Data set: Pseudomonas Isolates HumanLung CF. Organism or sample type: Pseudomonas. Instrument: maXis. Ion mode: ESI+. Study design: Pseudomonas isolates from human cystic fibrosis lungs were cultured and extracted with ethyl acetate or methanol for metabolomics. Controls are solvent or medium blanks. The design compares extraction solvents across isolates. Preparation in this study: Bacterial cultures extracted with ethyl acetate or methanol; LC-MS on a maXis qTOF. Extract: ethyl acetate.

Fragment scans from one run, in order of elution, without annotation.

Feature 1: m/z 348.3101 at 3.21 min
BEGIN PEAKS
152.1407|4
256.2593|11
257.2623|6
282.1410|6
300.2874|8
312.1873|5
346.1336|5
346.1742|5
346.2861|9
348.3101|100
END PEAKS

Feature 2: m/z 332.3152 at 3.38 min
BEGIN PEAKS
146.0121|2
150.0718|3
150.1119|3
226.2475|2
270.2787|16
271.2809|6
276.7565|1
292.1001|2
330.2977|5
332.3155|100
END PEAKS

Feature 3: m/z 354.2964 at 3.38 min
BEGIN PEAKS
167.0884|7
173.1085|8
237.0637|10
238.0726|7
263.0408|7
268.1066|7
298.9614|10
335.1684|11
352.2847|7
354.2964|100
END PEAKS

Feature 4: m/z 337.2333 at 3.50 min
BEGIN PEAKS
61.0638|9
124.1183|9
199.0532|9
227.0827|15
269.1401|11
278.8090|9
294.1814|14
321.1665|10
325.1591|15
337.2318|100
END PEAKS

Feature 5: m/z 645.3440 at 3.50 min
BEGIN PEAKS
144.0209|7
271.1087|8
315.1044|23
333.2536|11
353.2298|9
354.2267|8
435.1874|7
499.2825|18
503.2527|7
645.3451|100
END PEAKS

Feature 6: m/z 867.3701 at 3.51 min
BEGIN PEAKS
437.1900|8
453.1662|100
454.1698|33
455.1670|17
456.1663|4
END PEAKS

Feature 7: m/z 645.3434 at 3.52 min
BEGIN PEAKS
200.1973|7
211.1312|9
315.1054|19
316.1090|7
347.2675|11
353.2293|22
357.1873|8
437.1890|17
499.2898|14
645.3475|100
END PEAKS

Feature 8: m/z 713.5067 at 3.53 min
BEGIN PEAKS
282.2808|26
283.2791|15
284.2816|8
299.3026|100
300.3083|20
302.2657|13
381.1513|8
437.1940|45
438.1952|31
439.1961|10
END PEAKS

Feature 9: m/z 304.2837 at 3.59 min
BEGIN PEAKS
145.1215|10
156.0979|8
215.1450|9
228.2437|9
256.2599|12
259.2062|9
260.1588|19
302.1763|7
302.2655|31
304.2848|100
END PEAKS

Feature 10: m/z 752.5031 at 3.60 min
BEGIN PEAKS
322.3481|5
323.3434|4
335.2639|4
337.2322|9
338.2327|4
339.3729|17
340.3773|5
437.1926|100
438.1964|26
439.1969|5
END PEAKS

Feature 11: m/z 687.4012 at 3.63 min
BEGIN PEAKS
270.1839|38
271.1872|15
272.2007|100
272.2927|6
273.2036|23
437.1919|11
438.1924|4
END PEAKS

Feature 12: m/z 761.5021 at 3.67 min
BEGIN PEAKS
346.2987|8
347.2662|14
348.2731|12
437.1937|100
437.2727|11
438.1926|12
439.2003|8
457.2132|5
504.8918|5
686.9836|5
END PEAKS

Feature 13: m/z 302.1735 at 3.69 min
BEGIN PEAKS
159.0662|20
162.0535|10
172.0750|13
198.0910|12
256.2579|10
260.1633|100
261.1651|24
279.1281|8
300.1945|26
302.1760|21
END PEAKS

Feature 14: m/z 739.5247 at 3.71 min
BEGIN PEAKS
231.8981|3
308.2938|28
309.2971|13
325.3211|100
326.3205|24
327.3299|6
337.2443|3
437.1929|13
438.2046|5
439.1954|5
END PEAKS

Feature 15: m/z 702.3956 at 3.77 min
BEGIN PEAKS
284.1978|10
285.2017|13
286.1813|10
288.1949|100
289.1967|21
290.2023|9
321.1917|7
366.1795|10
437.1938|83
491.0882|7
END PEAKS

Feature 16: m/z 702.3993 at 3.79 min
BEGIN PEAKS
284.2011|13
285.2077|7
286.1809|26
288.1483|6
288.1954|100
289.1994|21
289.3039|6
437.1934|81
483.5464|6
661.3195|6
END PEAKS

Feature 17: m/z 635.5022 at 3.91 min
BEGIN PEAKS
298.2173|15
317.2171|11
320.1820|100
321.1876|34
321.2734|12
331.2440|15
338.3000|66
349.1236|11
536.0864|11
596.4804|12
END PEAKS

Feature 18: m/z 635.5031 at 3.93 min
BEGIN PEAKS
127.0705|8
144.0782|6
279.3507|6
296.9451|6
316.2257|7
320.1824|100
321.1845|19
338.3031|34
339.3076|12
437.1916|7
END PEAKS

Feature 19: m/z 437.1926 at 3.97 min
BEGIN PEAKS
264.8808|8
267.9432|8
292.2458|7
299.2586|10
344.1372|7
376.1410|9
394.1524|7
416.2059|8
435.3115|7
437.1929|100
END PEAKS

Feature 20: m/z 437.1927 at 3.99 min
BEGIN PEAKS
104.0710|9
214.0431|7
227.0847|7
243.2288|7
321.1022|7
323.1127|7
376.0989|7
382.1619|8
390.8770|9
437.1920|100
END PEAKS

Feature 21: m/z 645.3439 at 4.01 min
BEGIN PEAKS
315.1035|19
316.1028|6
332.3136|5
353.2271|14
354.2318|5
361.2823|8
500.2858|7
519.6304|5
591.0844|5
645.3441|100
END PEAKS

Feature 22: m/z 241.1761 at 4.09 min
BEGIN PEAKS
107.1422|6
153.1119|8
159.0702|7
161.0310|7
161.1346|6
176.8696|6
195.0900|8
200.0596|7
226.0802|7
241.1778|100
END PEAKS

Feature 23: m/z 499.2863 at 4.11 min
BEGIN PEAKS
157.8178|5
183.0968|7
254.7504|5
338.2960|4
344.8468|5
353.2281|12
354.2300|6
413.0626|4
497.2802|5
499.2872|100
END PEAKS

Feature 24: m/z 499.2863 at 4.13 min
BEGIN PEAKS
150.1375|4
185.9915|4
232.9205|6
233.9571|4
284.8682|4
353.2286|6
381.0466|4
393.6949|4
393.8923|5
499.2878|100
END PEAKS

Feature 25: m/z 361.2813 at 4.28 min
BEGIN PEAKS
168.1033|7
276.9651|7
298.3102|10
300.0323|7
318.1714|9
342.3722|6
359.1207|12
359.2670|29
359.3319|8
361.2823|100
END PEAKS

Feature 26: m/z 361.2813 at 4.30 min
BEGIN PEAKS
105.0660|11
111.1182|11
153.1232|11
170.0254|10
188.0213|10
204.9037|15
287.0249|10
331.1305|10
358.3377|18
361.2814|100
END PEAKS

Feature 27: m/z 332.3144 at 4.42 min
BEGIN PEAKS
125.0953|6
125.1160|6
143.1059|10
153.1287|7
171.1387|10
273.1830|6
284.2926|17
290.1477|7
330.3012|23
332.3149|100
END PEAKS

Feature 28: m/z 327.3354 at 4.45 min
BEGIN PEAKS
162.0650|6
168.1908|6
225.0623|7
285.2796|6
286.1772|8
289.1492|6
310.3082|27
311.3156|13
325.1543|15
327.3365|100
END PEAKS

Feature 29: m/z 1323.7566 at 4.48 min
BEGIN PEAKS
304.9492|5
359.2775|8
401.2446|5
521.2618|4
673.3735|100
673.4672|5
674.3804|48
675.3757|11
786.3229|4
1096.2604|5
END PEAKS

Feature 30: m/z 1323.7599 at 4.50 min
BEGIN PEAKS
153.1216|4
189.1469|4
315.1192|3
323.1413|3
359.2797|6
668.4133|5
673.3751|100
674.3798|36
675.3843|12
END PEAKS

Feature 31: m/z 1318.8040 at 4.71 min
BEGIN PEAKS
171.1365|17
172.1384|7
359.2842|6
365.2621|7
469.3192|6
668.4136|9
673.3743|100
674.3820|23
675.3790|12
1217.3246|6
END PEAKS

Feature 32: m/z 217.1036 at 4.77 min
BEGIN PEAKS
135.0047|9
158.9697|10
162.0271|9
174.1386|8
176.9275|7
184.1777|10
194.1016|8
195.9633|9
215.1457|9
217.1047|100
END PEAKS

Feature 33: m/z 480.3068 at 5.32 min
BEGIN PEAKS
216.0601|18
277.1843|13
308.2936|15
309.2918|11
339.2890|100
340.2913|36
387.1562|11
462.3043|33
463.3028|14
480.3049|75
END PEAKS

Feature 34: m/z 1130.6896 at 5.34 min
BEGIN PEAKS
216.0686|7
339.2889|41
340.2935|9
376.9253|8
480.3072|100
481.3062|28
482.3174|8
590.1319|7
906.3555|7
977.1157|7
END PEAKS

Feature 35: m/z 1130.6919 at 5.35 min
BEGIN PEAKS
265.2473|10
339.2873|32
340.2923|8
404.2624|7
434.1342|7
462.2916|8
480.3063|100
481.3088|34
483.2357|6
483.3171|7
END PEAKS

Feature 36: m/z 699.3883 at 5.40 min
BEGIN PEAKS
143.9448|16
315.1046|22
371.1570|16
389.3084|19
407.2722|19
408.2815|19
526.2228|14
695.3531|16
696.3658|32
699.3903|100
END PEAKS

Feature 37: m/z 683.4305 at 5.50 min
BEGIN PEAKS
147.1422|10
182.9975|9
243.1458|10
263.0522|9
278.0959|9
319.8387|9
357.1512|12
626.0295|9
645.9947|10
683.4332|100
END PEAKS

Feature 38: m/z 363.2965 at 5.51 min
BEGIN PEAKS
113.1092|6
114.0905|4
196.0808|4
245.2319|4
264.1471|4
272.1587|4
327.2006|9
343.8875|4
361.2345|9
363.2974|100
END PEAKS

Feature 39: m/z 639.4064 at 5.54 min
BEGIN PEAKS
161.1322|13
189.1445|18
363.2915|21
364.3015|12
371.1573|14
480.6858|10
536.9818|10
597.7458|11
621.3682|9
639.4068|100
END PEAKS

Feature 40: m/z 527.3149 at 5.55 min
BEGIN PEAKS
166.0922|12
171.1377|10
211.1290|14
212.1556|12
285.7357|13
349.1318|10
448.4835|11
460.1927|11
498.1555|14
527.3188|100
END PEAKS

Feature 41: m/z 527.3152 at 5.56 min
BEGIN PEAKS
102.0656|10
163.1058|9
171.1446|11
187.0529|9
211.1282|25
275.9897|8
358.1870|8
382.2694|9
420.1910|10
527.3193|100
END PEAKS

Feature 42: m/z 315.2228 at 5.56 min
BEGIN PEAKS
174.0553|12
175.0618|26
188.0714|20
214.0379|12
232.1323|12
257.0235|11
272.1392|12
281.1451|14
313.2063|33
315.2250|100
END PEAKS

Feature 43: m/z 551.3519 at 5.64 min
BEGIN PEAKS
135.1325|8
215.1022|10
225.9837|7
233.1128|15
264.9826|7
379.1672|16
401.9708|7
519.5112|7
549.2964|14
551.3528|100
END PEAKS

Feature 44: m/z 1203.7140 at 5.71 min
BEGIN PEAKS
157.0370|9
170.0650|9
457.8023|9
527.3173|56
528.0618|9
528.3210|24
553.3257|13
699.3902|100
700.3954|50
701.3945|23
END PEAKS

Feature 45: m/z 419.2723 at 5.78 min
BEGIN PEAKS
127.0327|9
196.0642|9
197.0674|19
199.0706|8
211.0883|19
212.0913|22
222.9566|9
305.1309|8
341.2619|9
419.2744|100
END PEAKS

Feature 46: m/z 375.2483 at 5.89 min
BEGIN PEAKS
153.1271|12
184.0489|10
247.2428|9
265.2578|9
294.1653|11
319.1419|9
358.1958|9
373.2119|14
373.2780|9
375.2486|100
END PEAKS

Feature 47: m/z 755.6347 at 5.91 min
BEGIN PEAKS
252.0590|11
270.9786|10
272.1787|9
361.2816|10
387.3187|11
389.3117|100
390.3152|29
542.9930|11
730.8337|10
753.4915|11
END PEAKS

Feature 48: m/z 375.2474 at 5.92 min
BEGIN PEAKS
168.1503|4
171.1384|4
247.0428|4
251.0998|4
303.0842|4
330.1440|4
341.1338|4
373.1546|5
373.3506|4
375.2510|100
END PEAKS

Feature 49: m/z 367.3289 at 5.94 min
BEGIN PEAKS
114.0933|21
131.1171|25
179.1584|10
308.2936|15
325.3260|20
327.1980|30
328.2071|15
345.2105|17
346.2070|11
367.3304|100
END PEAKS

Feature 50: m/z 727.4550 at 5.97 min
BEGIN PEAKS
202.0350|6
273.0955|7
373.1660|6
375.1904|7
419.1896|7
525.2332|8
585.2913|7
596.6384|6
724.5062|10
727.4584|100
END PEAKS

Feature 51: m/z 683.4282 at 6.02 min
BEGIN PEAKS
129.0558|17
153.1270|15
181.1629|12
239.0881|13
293.1230|58
293.1512|11
387.3132|15
388.3133|21
679.4833|11
683.4346|100
END PEAKS

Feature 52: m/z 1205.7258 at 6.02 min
BEGIN PEAKS
372.1670|6
387.3101|10
527.3177|43
528.3245|14
555.3535|7
699.3920|54
700.3950|33
701.4083|100
702.4103|40
703.4041|11
END PEAKS

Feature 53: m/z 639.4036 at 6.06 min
BEGIN PEAKS
135.1161|6
218.0619|3
253.0611|3
257.1064|5
335.1440|4
336.1318|4
365.0844|3
465.7025|4
591.1922|3
639.4060|100
END PEAKS

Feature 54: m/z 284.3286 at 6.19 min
BEGIN PEAKS
111.1038|13
122.0087|12
201.0746|14
219.0947|12
226.2501|17
228.2294|12
244.2623|19
245.2759|11
268.2623|13
284.3302|100
END PEAKS

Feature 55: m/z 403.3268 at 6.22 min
BEGIN PEAKS
166.9996|11
185.0923|10
196.0477|12
270.2768|100
271.2793|18
284.3053|10
359.3028|11
368.1925|17
400.3785|12
403.3294|30
END PEAKS

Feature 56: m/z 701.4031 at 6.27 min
BEGIN PEAKS
211.1277|10
308.2573|5
315.1037|12
388.3085|5
409.2927|17
410.2962|6
503.2390|5
555.3442|18
699.3903|14
701.4063|100
END PEAKS

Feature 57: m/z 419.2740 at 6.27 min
BEGIN PEAKS
155.0734|2
156.0834|3
233.1157|2
291.9785|3
293.1331|4
307.1538|2
390.2337|3
404.3355|2
406.9041|2
419.2745|100
END PEAKS

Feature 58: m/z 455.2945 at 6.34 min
BEGIN PEAKS
147.0808|9
227.1216|9
289.1974|10
315.1785|26
433.1950|10
441.2118|9
441.3185|30
453.2498|9
453.2891|9
455.2963|100
END PEAKS

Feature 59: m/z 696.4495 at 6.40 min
BEGIN PEAKS
211.1284|40
275.1134|36
293.1248|37
315.1055|100
371.1626|38
387.3079|93
388.3087|55
391.3262|41
409.2921|62
555.3558|51
END PEAKS

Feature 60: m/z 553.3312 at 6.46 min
BEGIN PEAKS
144.9782|11
211.0648|11
251.0966|10
258.9605|11
330.7733|11
453.2583|11
460.7742|11
550.5079|10
551.3531|98
553.3342|100
END PEAKS

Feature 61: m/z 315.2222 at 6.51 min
BEGIN PEAKS
120.0440|11
174.0575|8
175.0613|18
205.0922|9
251.2509|8
290.1540|9
299.2594|12
313.2277|28
313.3587|16
315.2218|100
END PEAKS

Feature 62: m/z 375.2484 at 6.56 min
BEGIN PEAKS
121.0656|9
166.8062|8
195.1240|9
199.9112|7
269.1544|8
313.2127|8
369.2178|8
372.2251|7
373.3353|8
375.2489|100
END PEAKS

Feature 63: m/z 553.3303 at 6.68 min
BEGIN PEAKS
211.1305|12
357.1858|9
359.2008|6
380.6789|5
407.2771|8
408.2819|6
531.5006|5
550.6186|7
551.3547|25
553.3318|100
END PEAKS

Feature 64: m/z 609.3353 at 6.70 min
BEGIN PEAKS
112.9929|8
157.9833|9
173.0121|10
217.1112|8
309.2005|17
352.8785|9
489.2304|8
588.4238|9
594.4772|8
609.3417|100
END PEAKS

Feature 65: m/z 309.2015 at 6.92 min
BEGIN PEAKS
107.0828|6
163.1467|7
194.9906|7
205.0896|7
224.8456|9
239.0743|6
246.0994|7
267.1669|8
299.1174|6
309.2036|100
END PEAKS

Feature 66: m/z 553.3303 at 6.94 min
BEGIN PEAKS
153.1247|9
169.0545|6
211.1307|13
357.1933|10
407.2794|10
409.2961|11
410.2857|7
550.3610|21
551.3516|16
553.3355|100
END PEAKS

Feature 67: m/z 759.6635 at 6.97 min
BEGIN PEAKS
252.0779|6
321.2103|6
389.2733|6
390.2689|6
391.3286|100
392.3298|38
393.3309|12
402.1539|6
420.1586|6
598.3596|6
END PEAKS

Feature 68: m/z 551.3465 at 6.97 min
BEGIN PEAKS
171.1390|32
199.1664|56
211.1271|48
369.3045|37
387.3052|49
407.2753|34
409.2899|34
548.4644|53
549.3566|100
551.3530|62
END PEAKS

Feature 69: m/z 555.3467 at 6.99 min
BEGIN PEAKS
187.0576|3
211.1295|3
239.1596|2
357.1899|7
409.2869|4
414.2198|2
552.2880|2
553.2131|2
553.3338|50
555.3494|100
END PEAKS

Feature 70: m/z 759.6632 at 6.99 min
BEGIN PEAKS
159.8041|6
184.0715|13
189.8295|6
208.8534|6
227.9768|6
391.3297|100
392.3290|20
394.3378|6
414.2859|6
432.3669|6
END PEAKS

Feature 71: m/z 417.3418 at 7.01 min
BEGIN PEAKS
157.1243|8
177.1163|7
183.0893|7
283.9029|8
293.1698|7
310.6649|11
366.1045|10
392.3276|7
415.3208|14
417.3437|100
END PEAKS

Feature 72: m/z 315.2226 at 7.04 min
BEGIN PEAKS
147.0650|10
175.0615|16
186.0584|10
281.7211|12
295.6858|11
296.3313|15
313.2104|20
313.2687|11
313.3539|17
315.2257|100
END PEAKS

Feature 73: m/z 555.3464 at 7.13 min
BEGIN PEAKS
115.0730|2
211.1289|5
239.1608|4
357.1878|10
409.2901|4
410.2953|2
478.8388|2
552.3558|3
553.3325|15
555.3502|100
END PEAKS

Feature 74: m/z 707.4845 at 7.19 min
BEGIN PEAKS
147.0649|17
207.1030|11
217.1792|16
239.0916|16
257.1018|21
293.1247|18
401.2963|12
417.3591|15
530.3176|12
707.4863|100
END PEAKS

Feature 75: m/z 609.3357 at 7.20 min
BEGIN PEAKS
270.1897|2
301.0815|2
349.1804|2
460.1119|2
497.4057|2
571.3137|3
605.4422|3
607.3217|4
607.4031|2
609.3389|100
END PEAKS

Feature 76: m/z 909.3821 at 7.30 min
BEGIN PEAKS
226.9926|5
350.1666|6
361.1418|5
375.1586|39
376.1657|58
377.1695|20
389.1686|6
391.1920|8
404.1862|8
909.3888|100
END PEAKS

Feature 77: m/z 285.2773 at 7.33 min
BEGIN PEAKS
126.0906|52
146.0559|52
149.1378|60
171.1148|51
171.9304|50
175.0619|100
176.0085|59
187.0576|87
202.1935|62
268.9258|66
END PEAKS

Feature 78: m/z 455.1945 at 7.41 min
BEGIN PEAKS
105.0432|15
196.0995|23
231.0909|61
246.0781|27
262.0712|19
390.1714|16
391.1891|23
392.2001|100
393.2019|21
455.1979|31
END PEAKS

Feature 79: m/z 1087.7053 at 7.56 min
BEGIN PEAKS
217.2373|12
337.2055|11
388.3179|10
517.1407|11
555.3499|100
556.3538|31
557.3507|13
781.4295|10
1046.2609|9
1062.3668|9
END PEAKS

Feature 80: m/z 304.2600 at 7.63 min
BEGIN PEAKS
127.1091|5
136.0759|40
137.0789|6
183.0922|5
242.2480|6
249.9754|5
302.1623|7
302.2014|6
302.2745|6
304.2621|100
END PEAKS

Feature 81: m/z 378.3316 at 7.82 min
BEGIN PEAKS
102.0898|9
132.9372|10
267.2708|9
293.1761|28
311.1891|29
321.2390|13
328.6561|9
376.1854|12
376.3191|12
378.3347|100
END PEAKS

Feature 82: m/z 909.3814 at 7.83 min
BEGIN PEAKS
212.1203|5
375.1619|7
376.1699|9
377.1688|6
406.2029|5
456.2039|14
457.2133|100
458.2159|28
664.2844|4
909.3869|21
END PEAKS

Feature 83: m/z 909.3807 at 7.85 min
BEGIN PEAKS
211.1097|3
247.1071|5
336.1452|4
375.1572|9
376.1656|8
456.2048|12
457.2118|100
458.2158|15
652.3095|4
909.3884|13
END PEAKS

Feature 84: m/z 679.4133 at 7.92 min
BEGIN PEAKS
324.1807|3
390.2378|4
438.1454|4
463.2205|3
546.3227|6
562.8059|3
609.5427|3
640.4548|3
677.4800|4
679.4185|100
END PEAKS

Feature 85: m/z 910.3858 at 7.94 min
BEGIN PEAKS
247.1125|5
375.1580|6
376.1658|7
393.2065|3
456.2065|8
457.2122|100
458.2158|30
459.2166|4
910.3896|9
END PEAKS

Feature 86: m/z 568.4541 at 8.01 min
BEGIN PEAKS
134.9729|7
161.1071|7
169.0863|26
181.0836|9
183.0784|6
200.2403|7
246.1335|8
298.3110|45
299.3156|7
568.4536|100
END PEAKS

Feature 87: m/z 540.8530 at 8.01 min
BEGIN PEAKS
254.1418|20
262.0883|23
299.1962|32
523.4106|26
529.3647|26
529.8614|39
535.7199|24
537.8732|30
538.3896|38
540.8527|100
END PEAKS

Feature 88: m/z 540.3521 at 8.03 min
BEGIN PEAKS
166.0860|15
213.1135|12
298.3057|13
298.3297|12
417.2190|11
507.5169|10
523.4192|25
529.8723|32
537.8705|19
540.3544|100
END PEAKS

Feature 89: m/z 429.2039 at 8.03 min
BEGIN PEAKS
307.1313|10
308.1381|12
324.1611|14
356.1512|22
412.1802|9
413.1739|10
414.1777|10
427.2561|13
427.3059|15
429.2071|100
END PEAKS

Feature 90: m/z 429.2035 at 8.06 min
BEGIN PEAKS
308.1391|8
309.1341|8
324.1628|19
339.1147|8
357.1637|8
413.1785|17
415.2500|9
427.2458|13
427.3072|46
429.2066|100
END PEAKS

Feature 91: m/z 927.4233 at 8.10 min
BEGIN PEAKS
295.1249|8
479.2218|9
507.2046|12
553.2534|100
554.2573|45
899.0890|8
923.0155|19
924.0295|10
924.3676|15
925.6438|28
END PEAKS

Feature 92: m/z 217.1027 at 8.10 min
BEGIN PEAKS
159.0329|5
159.1383|5
160.0608|5
191.1257|5
195.0848|5
195.1322|5
199.0652|6
211.1139|5
215.0865|13
217.1053|100
END PEAKS

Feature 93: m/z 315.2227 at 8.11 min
BEGIN PEAKS
69.0788|7
130.0647|6
146.0606|5
154.0938|5
175.0621|6
211.1226|6
294.0527|6
305.1798|6
313.2129|9
315.2237|100
END PEAKS

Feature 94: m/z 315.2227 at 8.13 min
BEGIN PEAKS
103.0974|11
132.0783|10
136.0754|10
175.0644|14
188.0710|18
285.1143|10
295.2242|10
313.2116|23
313.3639|30
315.2262|100
END PEAKS

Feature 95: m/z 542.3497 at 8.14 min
BEGIN PEAKS
165.9669|10
298.3089|15
461.9407|11
474.3127|11
498.4805|16
504.8800|10
522.0025|11
540.3521|100
540.3997|16
540.4573|16
END PEAKS

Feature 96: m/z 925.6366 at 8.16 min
BEGIN PEAKS
553.2538|61
554.2595|29
649.2488|9
664.2575|9
789.9850|13
922.0085|100
923.0142|31
923.3667|16
924.0253|14
925.6467|48
END PEAKS

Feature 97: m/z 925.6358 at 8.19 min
BEGIN PEAKS
553.2543|97
553.3437|8
554.2560|34
555.2601|17
789.9912|8
922.0107|100
923.0134|39
923.3701|16
924.0195|13
925.6439|35
END PEAKS

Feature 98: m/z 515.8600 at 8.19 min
BEGIN PEAKS
113.1410|62
133.0817|98
177.1126|99
206.0964|62
210.1134|62
310.8820|68
322.2437|100
395.2257|76
429.4550|66
515.8610|91
END PEAKS

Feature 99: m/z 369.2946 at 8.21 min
BEGIN PEAKS
119.0858|9
186.1494|12
223.1300|13
295.0838|9
307.3558|9
324.8542|9
331.1530|9
348.1922|9
363.1331|9
369.2965|100
END PEAKS

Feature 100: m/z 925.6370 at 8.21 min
BEGIN PEAKS
507.1892|8
553.2512|96
554.2582|16
555.2611|17
677.9812|8
922.0062|100
923.0140|46
923.3596|15
924.0104|14
925.6424|29
END PEAKS

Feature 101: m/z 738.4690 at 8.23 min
BEGIN PEAKS
131.0808|10
144.0760|9
166.0872|10
276.1614|9
505.2997|9
613.3333|11
727.9902|9
735.9971|28
736.5047|38
738.4702|100
END PEAKS

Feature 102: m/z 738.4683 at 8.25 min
BEGIN PEAKS
166.0840|7
313.9591|9
357.3401|9
377.2083|11
480.1846|8
686.2761|8
735.9902|80
736.4353|9
736.5005|48
738.4724|100
END PEAKS

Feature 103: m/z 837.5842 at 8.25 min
BEGIN PEAKS
247.2051|6
458.2146|12
458.2468|6
511.1489|6
533.2080|5
553.2542|11
788.8828|6
809.9954|5
832.6667|6
837.5900|100
END PEAKS

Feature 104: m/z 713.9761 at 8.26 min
BEGIN PEAKS
146.0917|23
287.1738|22
300.1983|22
338.2582|22
427.3093|26
481.3538|25
529.3923|24
553.2558|22
711.5082|24
713.9800|100
END PEAKS

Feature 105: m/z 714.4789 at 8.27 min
BEGIN PEAKS
133.0831|35
144.0810|25
166.0890|27
168.1062|21
303.1392|20
377.2086|21
650.4018|19
711.4211|19
711.5254|24
714.4791|100
END PEAKS

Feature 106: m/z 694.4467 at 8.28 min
BEGIN PEAKS
124.0832|14
141.1702|12
289.1667|14
455.2169|13
485.2994|12
581.2350|16
637.3026|17
691.9696|37
692.4664|43
694.4459|100
END PEAKS

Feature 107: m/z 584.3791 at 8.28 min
BEGIN PEAKS
177.1092|41
210.1147|23
320.1804|24
496.1728|24
551.3281|25
581.3789|40
581.9008|30
582.4132|64
582.4876|23
584.3777|100
END PEAKS

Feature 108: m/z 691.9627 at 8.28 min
BEGIN PEAKS
133.0840|44
166.0899|13
243.1438|15
425.8587|14
466.2782|13
683.4659|13
688.2980|17
689.4858|23
690.0163|13
691.9648|100
END PEAKS

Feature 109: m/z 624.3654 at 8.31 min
BEGIN PEAKS
144.0833|6
155.1004|8
171.1535|6
173.0904|7
210.1117|6
276.1482|6
432.1886|7
617.4104|9
622.0288|10
624.3646|100
END PEAKS

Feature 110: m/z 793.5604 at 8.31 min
BEGIN PEAKS
221.1763|10
230.0874|12
250.1969|10
267.1696|11
418.3778|12
653.4648|11
675.3788|12
694.4573|11
791.4720|15
793.5600|100
END PEAKS

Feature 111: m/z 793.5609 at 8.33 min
BEGIN PEAKS
70.0362|6
174.7935|7
408.3152|11
621.0363|6
651.4171|6
694.4629|6
754.2327|6
790.6252|7
791.3342|7
793.5632|100
END PEAKS

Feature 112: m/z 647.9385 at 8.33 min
BEGIN PEAKS
122.0993|55
189.0517|47
199.1324|46
221.1329|50
272.1358|46
455.2070|73
607.4177|90
625.4454|81
636.9542|100
640.4590|50
END PEAKS

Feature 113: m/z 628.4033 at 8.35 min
BEGIN PEAKS
221.1394|10
278.2155|8
450.8383|8
618.4263|8
624.3712|8
625.3747|30
625.9285|16
626.3789|17
626.4255|31
628.4076|100
END PEAKS

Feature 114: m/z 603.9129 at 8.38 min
BEGIN PEAKS
177.1072|27
265.1468|19
333.1896|23
336.6831|21
494.3057|19
515.3593|18
563.4362|19
595.4026|24
601.4507|19
603.9104|100
END PEAKS

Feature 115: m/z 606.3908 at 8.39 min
BEGIN PEAKS
177.1119|6
311.2505|6
377.2160|4
441.3243|5
595.4021|11
595.8990|7
596.3959|6
603.9128|21
604.4165|16
606.3951|100
END PEAKS

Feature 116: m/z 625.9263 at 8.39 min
BEGIN PEAKS
177.1096|8
243.1458|9
357.3438|13
615.4391|8
615.9431|7
618.4178|10
623.4534|8
623.9499|8
624.3688|100
625.9265|55
END PEAKS

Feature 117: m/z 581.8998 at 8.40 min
BEGIN PEAKS
166.0924|24
177.1074|20
188.1045|17
210.1118|18
450.8002|19
573.3896|43
573.8888|49
574.3855|20
579.4260|22
581.9053|100
END PEAKS

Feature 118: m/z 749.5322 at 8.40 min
BEGIN PEAKS
109.1037|6
175.0383|6
408.3099|7
565.1963|6
575.5156|7
576.5080|6
606.9021|6
663.4518|6
709.3817|6
749.5362|100
END PEAKS
